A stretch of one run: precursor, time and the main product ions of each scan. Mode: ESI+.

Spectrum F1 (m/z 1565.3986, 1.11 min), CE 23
157.174[63] 202.089[100] 205.956[59] 237.134[75] 277.171[65] 665.147[64] 710.672[68] 732.741[65] 1389.061[77] 1459.167[79]

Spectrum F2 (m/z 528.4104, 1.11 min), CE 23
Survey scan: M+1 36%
69.100[47] 189.849[49] 202.089[100] 228.962[62]

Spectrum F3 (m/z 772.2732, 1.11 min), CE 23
100.875[48] 107.967[76] 152.122[55] 202.089[100] 369.119[62] 422.840[63] 625.768[59] 704.346[60] 709.155[66]

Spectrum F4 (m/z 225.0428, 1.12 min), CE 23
77.086[24] 88.928[25] 225.043[100]

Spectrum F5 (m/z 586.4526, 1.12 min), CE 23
101.951[89] 128.881[93] 305.227[97] 375.897[100]

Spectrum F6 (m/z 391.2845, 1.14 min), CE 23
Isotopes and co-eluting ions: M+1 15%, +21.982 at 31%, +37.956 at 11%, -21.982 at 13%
124.092[50] 202.089[100] 228.967[88] 242.168[44] 270.873[41] 383.018[47]

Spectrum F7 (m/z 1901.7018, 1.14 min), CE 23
155.334[83] 170.076[89] 257.211[90] 401.681[86] 463.886[83] 475.273[84] 942.440[100] 1424.715[88] 1675.996[89] 1803.368[96]

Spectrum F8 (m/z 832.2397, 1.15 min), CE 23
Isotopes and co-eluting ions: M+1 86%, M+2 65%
194.907[9] 228.963[22] 230.001[10] 239.096[12] 281.051[12] 299.063[21] 355.070[100] 372.783[11] 415.036[10] 429.089[14]

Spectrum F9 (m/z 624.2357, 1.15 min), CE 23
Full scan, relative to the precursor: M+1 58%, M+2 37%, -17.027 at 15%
67.942[62] 107.061[69] 137.861[64] 174.181[58] 228.964[100] 292.723[66] 317.678[65] 374.063[66] 488.526[66]

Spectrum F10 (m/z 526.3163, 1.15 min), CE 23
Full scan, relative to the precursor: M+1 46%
76.011[88] 77.982[66] 127.119[75] 228.967[100] 291.715[74] 304.738[72] 315.053[72] 353.017[71] 422.994[76] 510.480[79]

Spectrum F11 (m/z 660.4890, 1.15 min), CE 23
165.201[79] 286.057[87] 290.928[77] 526.137[86] 629.609[100]

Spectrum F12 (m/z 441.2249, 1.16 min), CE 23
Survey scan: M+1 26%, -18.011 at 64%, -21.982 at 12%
74.030[4] 202.090[7] 228.960[4] 344.680[4] 441.224[100]

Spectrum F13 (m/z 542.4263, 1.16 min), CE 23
109.855[21] 129.830[18] 139.103[19] 228.966[100]

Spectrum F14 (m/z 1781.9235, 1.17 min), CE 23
150.529[86] 207.527[100] 256.498[96] 376.187[92] 1186.257[100]

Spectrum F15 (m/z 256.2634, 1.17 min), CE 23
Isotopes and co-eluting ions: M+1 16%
228.969[1] 256.263[100]

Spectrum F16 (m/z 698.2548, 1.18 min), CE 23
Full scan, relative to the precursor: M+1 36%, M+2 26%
80.948[57] 82.895[59] 202.089[93] 228.968[100] 269.734[57] 288.097[61] 459.314[60] 528.966[53]

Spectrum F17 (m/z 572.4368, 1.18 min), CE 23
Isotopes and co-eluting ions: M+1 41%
122.014[78] 133.086[100] 196.799[77] 237.156[75] 428.416[78]

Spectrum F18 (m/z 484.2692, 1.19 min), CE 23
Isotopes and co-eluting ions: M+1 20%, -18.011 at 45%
99.019[32] 118.986[33] 202.164[37] 219.950[36] 228.964[47] 436.909[37] 484.275[100]

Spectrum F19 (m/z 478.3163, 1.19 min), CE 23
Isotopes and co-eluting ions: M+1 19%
63.764[89] 68.833[95] 80.554[85] 86.718[93] 116.576[83] 146.781[84] 182.642[90] 204.604[96] 213.229[98] 380.229[100]

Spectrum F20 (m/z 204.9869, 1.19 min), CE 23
49.944[14] 58.059[13] 88.978[39] 131.014[14] 204.987[100]

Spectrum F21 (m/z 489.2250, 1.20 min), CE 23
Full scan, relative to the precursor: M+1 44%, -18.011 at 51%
68.064[5] 144.057[5] 156.128[5] 161.057[6] 168.050[5] 387.373[5] 405.885[5] 418.995[6] 467.928[6] 489.225[100]

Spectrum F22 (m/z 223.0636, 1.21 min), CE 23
78.046[16] 81.900[16] 131.028[20] 203.017[17] 223.064[100]

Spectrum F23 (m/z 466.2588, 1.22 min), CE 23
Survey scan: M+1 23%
62.989[84] 77.997[100] 99.906[84] 109.010[82] 381.970[90] 419.512[87]

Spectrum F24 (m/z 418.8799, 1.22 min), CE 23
70.057[46] 96.922[47] 172.157[52] 202.089[100] 236.837[53] 299.375[50] 352.825[52] 359.769[57]

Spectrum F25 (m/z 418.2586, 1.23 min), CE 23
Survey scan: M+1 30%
75.942[67] 145.879[60] 200.104[56] 202.089[100]

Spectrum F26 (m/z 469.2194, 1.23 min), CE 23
58.922[23] 58.973[21] 72.903[26] 84.030[25] 234.159[23] 303.728[23] 315.067[23] 422.393[28] 469.218[100]

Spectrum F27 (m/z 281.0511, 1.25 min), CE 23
76.044[25] 249.814[24] 263.129[29] 281.051[100]

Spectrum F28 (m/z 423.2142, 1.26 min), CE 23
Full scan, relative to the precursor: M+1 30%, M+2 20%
90.084[6] 180.933[6] 353.268[5] 423.214[100]

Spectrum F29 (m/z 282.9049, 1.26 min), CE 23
51.622[80] 52.377[80] 64.140[82] 71.024[100] 72.777[87] 73.379[82] 76.382[79] 85.188[80] 86.446[91] 93.716[88]

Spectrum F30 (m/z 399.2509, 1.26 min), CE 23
53.945[88] 56.996[100] 225.172[84] 296.096[91] 361.809[96] 381.418[82]

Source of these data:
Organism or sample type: Homo sapiens
Instrument: Thermo Orbitrap Exploris 240
Preparation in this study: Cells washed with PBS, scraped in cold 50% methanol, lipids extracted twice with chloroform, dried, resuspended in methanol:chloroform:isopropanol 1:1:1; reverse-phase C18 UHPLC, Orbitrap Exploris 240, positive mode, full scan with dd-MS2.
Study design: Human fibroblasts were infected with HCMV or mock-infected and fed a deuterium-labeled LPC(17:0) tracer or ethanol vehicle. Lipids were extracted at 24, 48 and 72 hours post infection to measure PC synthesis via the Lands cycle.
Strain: HFF-hTERT fibroblasts
Time: 48 hours post infection
Material: cultured fibroblast cells
Treatment: HCMV infection (TB40/E-GFP)
Study: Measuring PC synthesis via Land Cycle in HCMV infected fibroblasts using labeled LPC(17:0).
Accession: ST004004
